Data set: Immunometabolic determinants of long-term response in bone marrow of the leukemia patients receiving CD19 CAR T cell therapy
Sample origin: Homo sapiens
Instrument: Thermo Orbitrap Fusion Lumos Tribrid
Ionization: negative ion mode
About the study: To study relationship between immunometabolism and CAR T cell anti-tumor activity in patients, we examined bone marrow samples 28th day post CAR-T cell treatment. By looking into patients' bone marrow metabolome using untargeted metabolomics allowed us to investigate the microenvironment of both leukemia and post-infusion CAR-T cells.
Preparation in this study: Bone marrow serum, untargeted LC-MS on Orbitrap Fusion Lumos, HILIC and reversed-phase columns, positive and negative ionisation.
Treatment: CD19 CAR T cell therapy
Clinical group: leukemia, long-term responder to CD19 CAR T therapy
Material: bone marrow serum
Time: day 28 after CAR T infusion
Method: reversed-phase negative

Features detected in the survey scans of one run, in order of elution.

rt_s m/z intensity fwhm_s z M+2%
681 383.0139 1.6e6 96 - -
682 539.4318 8.5e6 3 1 -
682 358.9948 2.0e6 67 - -
682 435.0081 1.3e6 128 - -
682 355.1582 2.2e6 2 - -
682 437.0235 2.0e6 82 - -
682 418.9962 1.7e6 130 - -
682 368.9984 1.6e6 139 - -
682 415.0211 1.6e6 81 - -
682 387.0260 1.5e6 68 - -
682 114.9341 1.4e6 16 - -
682 244.9081 1.2e6 16 - -
682 209.0040 1.2e6 120 - -
683 323.0136 1.3e6 139 - -
683 291.0073 1.3e6 130 - -
683 591.4635 2.5e6 8 1 -
683 373.0103 2.0e6 187 - -
683 465.0181 1.9e6 124 - -
683 401.0050 1.9e6 130 - -
683 469.0298 1.7e6 111 - -
684 351.0077 1.6e6 73 - -
684 241.0105 1.4e6 84 - -
684 511.4004 1.3e6 7 - -
686 116.9285 3.1e7 15 - -
686 100.9336 1.8e7 18 - -
686 115.9207 1.6e7 17 - -
686 144.9235 1.3e7 17 - -
686 132.9234 1.1e7 14 - -
686 117.9286 3.7e6 9 - -
686 405.0171 2.5e6 88 - -
686 101.9337 2.1e6 15 - -
686 356.9983 2.0e6 127 - -
686 433.0117 1.9e6 137 - -
686 399.0082 1.5e6 131 - -
686 145.9236 1.5e6 14 - -
686 519.4055 1.4e6 5 1 -
686 447.0276 1.4e6 70 - -
686 367.0016 1.4e6 127 - -
686 133.9236 1.3e6 11 - -
686 451.0393 1.3e6 60 - -
686 463.0220 1.3e6 57 - -
686 529.0308 1.3e6 130 - -
686 495.0282 1.2e6 41 - -
686 403.0017 1.2e6 132 - -
686 381.1738 5.3e6 3 - -
686 265.1478 3.3e6 17 - -
686 134.8946 2.8e6 4 - -
686 497.0244 1.6e6 130 - -
686 431.0152 1.3e6 125 - -
686 501.0362 1.2e6 124 - -
687 539.4319 5.7e6 5 1 -
687 493.3901 1.9e6 8 1 -
687 259.0009 1.4e6 129 - -
689 473.3639 2.4e6 8 1 -
690 423.0080 2.5e6 122 - -
690 339.0073 1.5e6 153 - -
690 178.9937 2.1e6 112 - -
695 583.2565 2.0e7 4 1 7
695 605.2389 2.4e6 4 1 -
695 283.1086 1.4e6 4 - -
698 425.3641 6.9e6 3 1 -
699 369.1740 4.4e7 8 1 4
699 473.2828 3.1e6 5 1 -
699 457.2267 2.8e6 3 - -
699 498.2897 2.1e6 25 - -
699 447.3473 2.0e6 3 - -
699 359.2076 1.5e6 5 - -
699 501.3951 1.4e6 4 1 -
699 134.8946 1.6e6 6 - -
702 491.3744 1.2e6 2 - -
705 593.4792 5.8e6 12 1 -
713 495.4057 1.8e6 5 1 -
716 455.0144 2.1e6 128 - -
731 595.4949 5.8e6 13 1 10
731 487.0205 1.9e6 123 - -
732 408.9925 1.3e6 110 - -
735 389.0048 1.7e6 130 - -
740 575.4685 1.3e6 15 1 -
741 421.0117 1.7e6 123 - -
754 557.4576 4.5e6 4 1 -
755 416.9995 1.4e6 111 - -
758 515.0150 1.9e6 64 - -
758 481.0123 1.6e6 55 - -
758 374.9891 1.6e6 43 - -
758 468.9929 1.4e6 50 - -
758 425.2009 1.4e6 7 1 -
758 495.0085 1.3e6 49 - -
758 380.9977 1.2e6 52 - -
759 297.1531 2.7e6 15 - -
759 505.0114 2.3e6 47 - -
759 439.0023 1.9e6 46 - -
759 440.9988 1.9e6 68 - -
759 547.0215 1.7e6 53 - -
759 406.9959 1.7e6 39 - -
759 453.0182 1.5e6 68 - -
759 513.0187 1.4e6 53 - -
759 493.0122 1.2e6 66 - -
760 483.0086 2.1e6 118 - -
760 485.0246 1.3e6 122 - -
760 413.0051 1.2e6 128 - -
760 434.9903 1.3e6 37 - -
762 533.0056 2.2e6 31 - -
762 519.0268 1.6e6 65 - -
762 458.9897 1.3e6 28 - -
762 386.9894 1.3e6 129 - -
762 633.0363 1.2e6 20 - -
762 452.9989 1.2e6 52 - -
763 325.1845 6.0e6 15 1 -
763 473.0049 2.2e6 50 - -
763 537.0177 2.1e6 37 - -
763 565.0119 2.1e6 31 - -
763 471.0086 1.9e6 48 - -
763 451.0024 1.8e6 125 - -
763 597.0188 1.8e6 27 - -
763 569.0240 1.8e6 28 - -
763 449.0061 1.7e6 55 - -
763 579.0279 1.6e6 37 - -
763 511.0027 1.5e6 33 - -
763 535.0217 1.4e6 34 - -
763 551.0335 1.4e6 38 - -
763 461.0059 1.4e6 52 - -
763 485.0051 1.3e6 49 - -
763 611.0345 1.2e6 28 - -
768 503.0153 1.8e6 38 - -
768 571.0029 1.2e6 26 - -
772 500.9994 1.8e6 46 - -
772 555.0082 1.8e6 24 - -
772 499.0031 1.8e6 34 - -
772 466.9965 1.7e6 37 - -
772 490.9956 1.6e6 28 - -
772 615.0090 1.5e6 19 - -
772 545.0254 1.3e6 37 - -
772 543.0094 1.2e6 37 - -
772 463.0024 1.2e6 70 - -
772 523.0020 1.8e6 26 - -
772 629.0248 1.5e6 23 - -
772 549.0182 1.2e6 25 - -
773 531.0094 1.7e6 26 - -
773 488.9994 1.7e6 30 - -
773 619.0210 1.6e6 15 - -
773 521.0058 1.6e6 26 - -
773 601.0305 1.4e6 24 - -
773 587.0148 1.8e6 21 - -
773 647.0156 1.6e6 15 - -
773 456.9933 1.5e6 26 - -
773 651.0271 1.3e6 15 - -
773 572.9990 1.2e6 11 - -
774 563.0158 1.6e6 26 - -
774 553.0125 1.6e6 27 - -
774 144.9918 1.3e6 112 - -
774 595.0231 1.3e6 25 - -
774 550.9962 1.3e6 23 - -
775 112.9856 1.0e7 30 - -
775 297.1531 4.9e6 5 1 -
775 369.1740 4.5e6 5 1 -
775 583.0024 1.5e6 24 - -
775 549.0001 1.3e6 20 - -
775 585.0191 1.2e6 26 - -
775 248.9605 1.3e6 7 - -
777 408.8473 1.4e6 3 - -
779 340.8597 1.8e7 8 - -
779 558.7736 1.6e6 8 1 45
779 488.7904 6.2e6 7 - -
779 192.9288 6.0e6 11 - -
779 146.9234 5.6e6 11 1 41
779 344.8517 4.4e6 8 - -
779 102.9335 3.7e6 11 - -
779 194.9243 2.4e6 11 - -
779 148.9390 1.9e6 11 - -
779 636.7215 1.7e6 5 - -
779 104.9290 1.5e6 11 - -
779 785.6498 1.4e6 5 - -
780 489.7885 1.4e7 7 - -
780 638.7176 7.8e6 6 - -
780 637.7197 5.0e6 6 - -
780 788.6443 4.0e6 5 1 61
780 786.6480 2.7e6 5 - -
780 338.8587 1.5e6 12 - -
780 639.7158 8.4e6 6 - -
780 640.7138 7.1e6 6 1 38
780 787.6462 3.9e6 5 - -
780 345.8504 2.0e6 9 1 28
781 341.8575 3.7e7 9 - -
781 490.7864 2.0e7 7 - -
781 491.7843 1.6e7 7 - -
781 343.8532 1.4e7 9 - -
781 492.7824 9.4e6 7 1 22
781 297.8677 3.4e6 9 - -
781 564.7165 2.1e6 7 - -
781 714.6438 1.6e6 6 - -
781 713.6457 1.3e6 5 - -
781 715.6420 1.3e6 5 1 42
782 342.8553 4.8e7 8 - -
782 298.8655 5.5e6 8 - -
782 565.7143 3.0e6 6 - -
782 566.7124 2.7e6 6 1 24
782 147.9212 8.2e6 9 - -
782 193.9267 7.8e6 10 1 -
782 149.9369 7.5e6 9 - -
782 339.8561 2.1e6 8 - -
782 103.9314 1.4e6 9 - -
783 485.7712 1.3e6 9 - -
784 307.9074 2.0e6 6 - -
784 346.8320 1.4e6 12 - -
784 332.8268 1.9e6 12 - -
784 393.8358 1.6e6 14 - -
785 391.8399 3.0e6 14 - -
786 392.8379 4.5e6 12 - -
786 323.8849 4.3e6 5 - -
786 472.8136 2.9e6 5 1 11
786 471.8157 2.3e6 4 - -
786 174.9561 7.1e6 14 1 -
786 322.8870 2.3e6 6 - -
788 854.5917 2.0e6 14 - -
789 689.2614 2.1e6 9 - -
790 688.2623 1.9e6 8 - -
791 480.3097 1.8e7 10 1 4
791 1035.6639 1.2e6 8 - -
792 540.3310 6.6e7 9 1 5
792 802.5607 1.3e7 14 1 -
792 828.5765 4.3e6 14 1 -
792 830.5910 3.3e6 14 1 14
792 568.3614 2.1e6 15 1 6
792 608.3190 1.8e6 9 1 7
795 231.9317 3.9e6 20 - -
798 230.9559 2.2e6 11 - -
801 566.3463 1.3e7 12 1 -
801 180.9735 5.0e6 22 - -
801 506.3251 3.4e6 12 - -
802 154.9742 3.1e6 20 - -
804 132.8678 2.1e6 7 - -
806 206.9726 2.0e6 23 1 -
809 336.8589 2.3e6 13 - -
810 235.9261 1.2e7 26 1 2
810 132.8678 2.4e6 5 - -
810 239.9030 1.7e6 21 - -
810 102.9488 1.6e6 18 - -
810 190.9285 6.0e6 18 1 -
810 146.9386 4.9e6 13 1 -
810 307.8561 3.2e6 15 1 -
810 134.8653 2.3e6 15 - -
810 352.8537 1.7e6 20 - -
811 132.8679 1.6e6 4 - -
815 225.8974 2.8e6 14 1 35
815 215.8684 2.1e6 10 - -
815 217.8655 1.2e6 10 1 -
818 129.9363 2.1e6 11 - -
819 173.9262 1.7e6 11 - -
819 119.9075 1.4e6 5 - -
827 197.8080 1.5e7 3 1 47
827 195.8111 1.2e7 3 1 -
827 205.8398 4.2e6 3 - -
827 207.8367 4.0e6 3 - -
827 201.8021 1.5e6 3 - -
827 297.7335 1.3e6 3 1 47
827 209.8338 1.3e6 3 - -
828 118.9267 2.4e6 10 - -
828 117.9283 1.2e7 11 - -
828 134.8946 3.5e6 17 - -
828 116.9322 1.2e6 4 - -
830 116.9284 1.0e8 11 - -
830 216.8537 1.3e7 5 - -
830 114.9343 4.8e6 11 - -
830 316.7790 3.4e6 5 1 10
830 118.9266 3.1e6 4 - -
830 217.8539 2.9e6 5 1 6
830 132.9234 2.6e6 18 - -
830 256.8463 1.7e6 7 - -
830 287.7759 1.6e6 6 1 7
830 214.8594 1.4e6 5 - -
830 199.8510 1.2e6 14 - -
831 115.9210 5.4e6 19 1 -
831 100.9336 4.3e6 18 - -
831 261.8509 4.2e6 16 1 3
831 144.9235 3.8e6 19 - -
831 200.8589 1.5e6 5 - -
831 117.9283 1.2e7 5 1 -
835 129.9364 1.7e6 21 - -
836 173.9262 1.3e6 21 - -
839 145.9309 2.7e6 40 - -
839 352.8537 1.7e6 25 1 -
841 225.8974 1.6e6 49 - -
841 207.9312 2.4e6 52 1 -
842 239.9031 1.3e6 61 - -
873 170.9416 1.6e6 58 1 104
879 116.9286 3.6e6 2 - -
883 116.9285 3.3e6 8 - -
893 198.9364 9.3e6 60 - -
